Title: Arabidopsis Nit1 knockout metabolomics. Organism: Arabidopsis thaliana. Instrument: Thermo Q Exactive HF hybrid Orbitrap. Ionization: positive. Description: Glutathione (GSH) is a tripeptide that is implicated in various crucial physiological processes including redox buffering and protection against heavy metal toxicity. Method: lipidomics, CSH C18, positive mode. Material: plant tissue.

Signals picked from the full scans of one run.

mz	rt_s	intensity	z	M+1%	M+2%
214.0993	3	8.5e5	-	-	-
130.1593	3	2.6e6	-	-	-
149.0235	8	2.5e6	-	-	-
163.1330	14	1.3e6	-	-	-
149.0235	15	2.6e6	-	-	-
163.1330	17	1.2e6	-	-	-
202.1262	22	8.0e5	-	-	-
236.1678	23	1.7e6	-	-	-
399.1224	23	1.5e6	-	-	-
414.1618	23	1.1e6	-	-	-
212.0590	23	9.3e5	-	-	-
741.2244	23	6.4e5	-	-	-
237.0692	23	5.5e5	-	-	-
579.1715	23	5.0e6	1	33	7
198.0597	23	4.1e6	-	-	-
595.1663	23	3.7e6	1	31	-
218.0459	23	3.4e6	-	-	-
149.0235	23	3.3e6	-	-	-
332.1342	23	3.1e6	-	-	-
381.0797	23	2.7e6	-	-	-
409.1109	23	2.4e6	1	19	-
633.1217	23	2.0e6	-	-	-
299.1163	23	1.7e6	-	-	-
194.0849	23	1.5e6	-	-	-
158.0813	23	1.4e6	-	-	-
591.1482	23	1.2e6	-	-	-
360.1506	23	1.2e6	-	-	-
433.1133	23	1.2e6	-	-	-
337.0894	23	1.0e6	-	-	-
313.1436	23	1.0e6	-	-	-
214.1547	23	9.3e5	-	-	-
180.0690	23	7.8e5	-	-	-
198.0675	23	7.1e5	-	-	-
432.2594	23	7.0e5	-	-	-
258.1102	23	6.6e5	-	-	-
180.0868	23	6.4e5	-	-	-
508.1219	23	6.2e5	-	-	-
213.0908	23	5.6e5	-	-	-
380.0786	23	5.6e5	-	-	-
570.2188	23	5.5e5	-	-	-
576.1797	23	5.5e5	-	-	-
166.0535	23	5.0e5	-	-	-
404.1556	24	4.2e6	1	18	-
337.0721	24	3.0e6	-	-	-
829.2330	24	2.7e6	1	48	21
185.0325	24	2.4e6	-	-	-
441.1370	24	1.8e6	-	-	-
219.0268	24	1.7e6	-	-	-
303.0843	24	1.6e6	-	-	-
381.0950	24	1.4e6	-	-	-
617.1269	24	1.4e6	-	-	-
808.3036	24	1.3e6	1	35	-
321.0954	24	1.2e6	-	-	-
146.0925	24	1.2e6	-	-	-
535.1815	24	8.7e5	-	-	-
335.1106	24	8.5e5	-	-	-
379.0429	24	8.2e5	-	-	-
360.1649	24	6.6e5	1	14	-
193.1260	24	6.5e5	-	-	-
162.0551	24	6.4e5	-	-	-
282.1550	24	5.8e5	-	-	-
370.1220	24	5.3e5	-	-	-
487.1928	24	5.1e5	-	-	-
631.1431	24	3.1e6	1	29	8
558.2817	24	2.2e6	1	32	-
143.0817	24	1.6e6	-	-	-
312.1435	24	1.6e6	-	-	-
261.1560	24	1.5e6	-	-	-
254.1614	24	9.6e5	-	-	-
393.1346	24	7.4e5	-	-	-
240.8664	24	6.8e5	-	-	-
293.1822	24	5.2e5	-	-	-
364.0831	24	5.1e5	-	-	-
252.0458	24	4.4e6	1	11	8
290.8475	24	2.9e6	-	-	-
271.9758	24	2.3e6	-	-	-
139.9148	24	2.2e6	-	-	-
206.8861	24	1.9e6	-	-	-
173.1399	24	1.1e6	-	-	-
274.8736	24	1.1e6	-	-	-
145.1450	24	1.1e6	-	-	-
223.8763	24	1.1e6	-	-	-
192.1421	24	1.1e6	-	-	-
150.0776	24	8.8e5	-	-	-
307.8377	24	7.9e5	-	-	-
222.9885	24	7.0e5	-	-	-
538.1328	24	7.0e5	-	-	-
307.1769	24	6.3e5	-	-	-
151.0354	25	2.1e6	1	12	18
132.1264	25	1.8e6	-	-	-
188.1759	25	1.2e6	-	-	-
170.0664	25	1.1e6	-	-	-
132.1020	25	1.0e6	-	-	-
236.9051	25	8.3e5	-	-	-
202.0301	25	7.3e5	-	-	-
156.0423	25	6.1e5	-	-	-
213.0751	25	5.9e5	-	-	-
320.8665	25	5.9e5	-	-	-
175.1192	25	5.1e6	1	8	-
166.0865	25	2.7e6	1	9	-
233.0789	25	1.3e6	-	-	-
189.0526	25	1.3e6	-	-	-
220.1182	25	1.2e6	1	7	-
170.0039	25	8.2e5	-	-	-
147.0476	25	7.8e5	-	-	-
136.0620	25	7.2e5	-	-	-
198.0351	25	6.5e5	-	-	-
164.0741	25	6.3e5	-	-	-
179.1180	25	5.4e5	-	-	-
196.1335	25	5.3e5	-	-	-
129.0371	26	1.7e6	-	-	-
195.1230	26	1.5e6	-	-	-
191.1215	26	1.1e6	-	-	-
160.0792	26	3.7e6	1	7	-
229.0377	26	1.4e6	-	-	-
200.0740	26	1.0e6	-	-	-
277.0325	26	9.3e5	-	-	-
316.2123	26	7.9e5	-	-	-
305.1000	26	7.8e5	-	-	-
259.0483	27	3.5e6	1	12	8
344.0535	27	1.6e6	1	17	-
275.0432	27	8.3e5	-	-	-
174.0950	27	6.1e5	-	-	-
374.1210	27	5.9e5	-	-	-
559.2888	27	5.2e6	1	28	-
404.2283	27	4.6e6	1	23	-
192.0657	27	3.5e6	1	15	-
517.2037	27	3.5e6	1	24	6
133.0761	27	3.2e6	1	9	4
392.0746	27	3.1e6	-	-	-
369.1186	27	2.7e6	1	19	-
191.1432	27	2.6e6	1	15	61
404.1921	27	2.5e6	1	20	-
209.1539	27	2.4e6	1	12	-
406.2078	27	2.4e6	1	23	-
829.2330	27	2.1e6	1	35	21
561.3057	27	2.1e6	1	33	-
575.1767	27	2.1e6	1	29	-
371.2069	27	1.9e6	1	23	-
387.2018	27	1.8e6	1	21	-
808.3040	27	1.8e6	1	39	-
225.1487	27	1.8e6	1	17	-
427.1735	27	1.7e6	-	-	-
319.1156	27	1.6e6	1	10	-
133.1013	27	1.5e6	-	-	-
358.1133	27	1.2e6	-	-	-
210.0893	27	1.1e6	-	-	-
380.1920	27	1.1e6	-	-	-
439.1370	27	1.1e6	-	-	-
137.0963	27	1.1e6	-	-	-
191.0817	27	1.0e6	-	-	-
427.1369	27	1.0e6	-	-	-
399.1538	27	1.0e6	-	-	-
503.3223	27	9.8e5	-	-	-
564.2214	27	9.7e5	-	-	-
239.0918	27	9.4e5	-	-	-
349.1264	27	9.0e5	-	-	-
323.0532	27	8.9e5	-	-	-
305.1501	27	8.6e5	-	-	-
406.2441	27	8.6e5	-	-	-
535.1815	27	7.9e5	-	-	-
363.1422	27	7.9e5	-	-	-
369.1910	27	7.2e5	-	-	-
401.1219	27	6.7e5	-	-	-
386.1580	27	6.6e5	-	-	-
371.1469	27	6.5e5	-	-	-
397.1264	27	6.4e5	-	-	-
147.0555	27	6.0e5	-	-	-
326.1845	27	5.8e5	-	-	-
180.0690	27	5.6e5	-	-	-
610.2137	27	5.5e5	-	-	-
176.0708	27	5.4e5	-	-	-
266.1504	27	5.4e5	-	-	-
387.1419	27	5.4e5	-	-	-
188.1284	27	5.3e5	-	-	-
135.1170	27	5.2e5	-	-	-
226.0844	27	5.2e5	-	-	-
389.1579	27	5.2e5	-	-	-
241.0839	27	5.0e5	-	-	-
229.1550	27	4.9e6	1	12	-
221.0923	27	4.0e6	1	13	-
188.1106	27	3.6e6	1	10	-
464.2133	27	3.2e6	1	19	-
409.1837	27	2.6e6	1	20	-
432.2597	27	2.0e6	1	29	-
195.0623	27	1.9e6	-	-	-
416.2647	27	1.4e6	-	-	-
270.2179	27	1.3e6	-	-	-
538.1329	27	1.2e6	1	33	-
335.1605	27	1.2e6	-	-	-
170.1177	27	1.0e6	-	-	-
169.1337	27	9.9e5	-	-	-
189.1276	27	9.5e5	-	-	-
543.3153	27	9.5e5	-	-	-
235.1808	27	8.8e5	-	-	-
526.2654	27	8.3e5	-	-	-
166.0159	27	6.9e5	-	-	-
210.0622	27	6.9e5	-	-	-
217.1912	27	6.8e5	-	-	-
351.1554	27	6.5e5	-	-	-
323.2585	27	6.5e5	-	-	-
302.1239	27	6.3e5	-	-	-
393.1893	27	6.2e5	-	-	-
227.2120	27	6.1e5	-	-	-
376.1007	27	5.9e5	-	-	-
285.1103	27	5.9e5	-	-	-
167.1068	27	5.6e5	-	-	-
323.1242	27	5.6e5	-	-	-
174.1491	27	5.5e5	-	-	-
813.2588	27	5.3e5	-	-	-
151.0756	27	5.2e5	-	-	-
298.1865	27	5.1e5	-	-	-
647.2718	27	5.0e5	-	-	-
374.0642	28	3.1e6	1	21	-
215.9916	28	3.1e6	-	-	-
336.1081	28	2.9e6	-	-	-
198.1490	28	1.1e6	-	-	-
353.1345	28	7.3e5	-	-	-
259.1081	28	6.9e5	-	-	-
216.1597	28	6.5e5	-	-	-
179.0349	28	4.8e6	-	-	-
258.1339	28	3.2e6	1	12	-
355.0642	28	2.4e6	-	-	-
381.1661	28	2.0e6	-	-	-
286.1652	28	1.8e6	-	-	-
279.0633	28	1.4e6	-	-	-
200.0178	28	1.1e6	-	-	-
182.0272	28	8.7e5	-	-	-
144.0480	28	7.6e5	-	-	-
199.1443	28	6.7e5	-	-	-
282.1466	28	6.1e5	-	-	-
247.1842	28	5.4e5	-	-	-
265.1406	28	5.1e5	-	-	-
212.0921	29	1.6e6	-	-	-
236.1131	29	1.5e6	-	-	-
200.1284	29	1.4e6	-	-	-
235.0734	29	7.2e5	-	-	-
205.0975	29	6.5e5	-	-	-
313.1550	29	5.1e5	-	-	-
242.1754	29	4.8e6	1	13	-
212.1649	29	4.2e6	1	13	-
237.1093	29	4.1e6	-	-	-
230.1754	29	3.5e6	-	-	-
128.0530	29	2.6e6	-	-	-
179.1067	29	1.6e6	-	-	-
239.1281	29	1.5e6	-	-	-
251.1857	29	1.4e6	-	-	-
284.1858	29	1.1e6	-	-	-
275.2334	29	1.0e6	-	-	-
193.0506	29	8.9e5	-	-	-
230.0073	29	7.4e5	-	-	-
133.0683	29	6.7e5	-	-	-
447.1770	29	6.6e5	-	-	-
217.1073	29	6.5e5	-	-	-
256.1546	29	5.1e5	-	-	-
214.1440	29	5.0e5	-	-	-
200.1647	29	3.3e6	1	10	-
209.2015	29	3.2e6	1	15	-
423.2029	29	7.7e5	-	-	-
245.2226	29	5.5e5	-	-	-
130.1592	30	4.0e6	-	-	-
261.2539	30	1.6e6	-	-	-
254.1520	30	1.0e6	-	-	-
238.1780	30	9.7e5	-	-	-
181.1588	30	6.7e5	-	-	-
207.1593	30	1.8e6	-	-	-
168.1021	30	1.0e6	-	-	-
181.1225	30	1.0e6	1	15	-
183.0783	30	6.5e5	-	-	-
163.1483	30	5.1e5	-	-	-
266.1730	31	4.1e6	1	16	-
282.1470	31	3.0e6	1	11	-
163.1330	31	2.1e6	-	-	-
180.1749	31	1.0e6	-	-	-
154.1228	31	7.0e5	-	-	-
208.1699	31	6.4e5	-	-	-
251.1249	31	6.2e5	-	-	-
232.1910	31	6.1e5	-	-	-
214.1798	31	1.5e6	1	16	-
227.1280	31	1.2e6	1	12	-
282.2045	31	1.0e6	-	-	-
215.1390	31	8.0e5	-	-	-
237.1487	31	5.1e5	-	-	-
230.2118	31	5.2e6	1	13	-
243.2070	31	2.8e6	1	13	-
252.1937	31	5.2e5	1	22	-
257.1289	31	5.2e5	-	-	-
225.1965	32	4.8e6	1	15	-
265.1406	32	1.9e6	1	11	-
270.2542	32	8.0e5	-	-	-
158.0966	32	7.6e5	-	-	-
256.1700	33	1.4e6	1	14	-
258.2070	33	9.0e5	-	-	-
240.1962	33	5.1e5	-	-	-
211.1697	33	2.7e6	1	14	-
175.1484	33	1.6e6	1	10	-
292.2638	33	1.3e6	1	17	-
665.4063	33	1.2e6	1	38	9
223.0540	33	5.3e5	-	-	-
173.1651	34	4.1e6	1	8	-
193.1590	34	2.2e6	1	14	-
272.2336	34	5.7e5	-	-	-
244.2276	34	7.7e5	-	-	-
221.1175	34	6.6e5	-	-	-
187.1266	34	5.8e5	-	-	-
340.2487	35	5.3e5	-	-	-
381.3115	35	5.2e5	-	-	-
321.2034	35	3.0e6	1	17	10
256.0803	35	2.5e6	1	13	-
244.1911	35	1.5e6	-	-	-
170.1000	35	1.2e6	-	-	-
272.0544	35	9.1e5	-	-	-
281.1522	35	8.9e5	-	-	-
335.2191	35	7.9e5	-	-	-
278.1359	35	6.1e5	-	-	-
279.0938	35	3.9e6	1	23	-
291.1958	35	1.2e6	-	-	-
272.2224	36	2.3e6	-	-	-
181.1225	36	1.2e6	1	11	-
254.2118	36	1.2e6	-	-	-
237.0695	36	7.4e5	-	-	-
317.2802	36	5.6e5	-	-	-
255.1594	36	1.6e6	1	15	-
272.1860	36	1.3e6	1	19	-
300.2173	36	7.9e5	1	22	-
210.1855	36	5.6e5	-	-	-
149.0236	37	3.0e6	-	-	-
229.0686	37	6.6e5	-	-	-
415.2120	38	1.6e6	-	-	-
460.2700	38	1.5e6	1	29	-
343.2959	38	1.4e6	-	-	-
432.2385	38	8.3e5	1	30	-
340.2487	39	2.9e6	1	21	-
368.2800	39	1.5e6	1	24	-
327.0085	39	1.3e6	-	-	-
329.0056	39	1.3e6	-	-	-
345.2041	39	5.4e5	1	24	-
225.1964	39	4.2e6	1	14	-
275.2010	39	2.2e6	-	-	-
257.1903	39	9.7e5	1	23	-
1049.0767	40	5.1e6	2	110	-
1049.8282	40	3.3e6	1	6	-
1048.8263	40	2.3e6	-	-	-
294.2281	40	8.5e5	-	-	-
277.2014	40	5.5e5	-	-	-
1052.8300	40	8.8e5	1	21	17
1052.5799	40	6.5e5	2	90	-
1053.3299	40	5.2e5	-	-	-
131.1293	41	2.2e6	-	-	-
271.1696	41	1.8e6	1	21	-
453.1682	41	1.4e6	1	23	-
502.3170	41	1.2e6	1	28	-
271.1445	41	1.2e6	-	-	-
459.2496	41	6.2e5	-	-	-
437.1940	42	1.9e6	1	31	-
163.1331	42	1.4e6	-	-	-
301.2853	42	8.9e5	1	17	-
261.1811	42	8.3e5	-	-	-
172.1698	42	6.5e5	-	-	-
281.1387	42	5.9e5	-	-	-
256.2275	42	1.9e6	1	15	-
244.2064	43	6.3e5	-	-	-
363.2625	44	1.2e6	-	-	-
428.3853	44	1.0e6	-	-	-
343.2272	44	7.8e5	1	26	-
214.2522	45	3.1e6	1	17	-
337.2372	45	1.1e6	1	23	-
382.2956	45	6.7e5	1	26	-
504.3172	45	5.4e5	-	-	-
272.2587	45	5.3e5	-	-	-
378.2909	45	2.2e6	1	27	-
230.2482	45	2.1e6	-	-	-
181.1225	45	9.9e5	1	9	-
352.2851	45	6.9e5	-	-	-
301.2166	45	6.0e5	-	-	-
289.2165	45	5.8e5	-	-	-
599.4106	46	2.9e6	1	46	-
332.2800	46	2.9e6	-	-	-
360.3114	46	1.4e6	-	-	-
213.1492	46	1.1e6	-	-	-
135.1170	46	5.8e5	-	-	-
297.2429	46	5.1e5	-	-	-
292.2274	46	5.1e5	-	-	-
350.2548	46	7.8e5	1	20	27
149.0236	47	3.0e6	-	-	-
130.1594	48	2.7e6	-	-	-
131.1293	49	1.7e6	-	-	-
220.9347	49	5.1e5	-	-	-
149.0236	51	2.5e6	-	-	-
376.3063	51	7.7e5	1	25	-
221.1175	52	5.0e5	1	15	-
599.4106	53	8.5e5	1	50	11
279.1020	53	5.8e5	1	19	-
322.2381	53	5.3e5	1	20	-
518.3251	54	7.0e5	1	35	-
244.2276	54	9.9e5	1	14	-
149.0236	57	2.8e6	-	-	-
287.2009	57	5.4e5	1	20	-
149.0236	58	3.0e6	-	-	-
437.3744	58	1.3e6	1	36	6
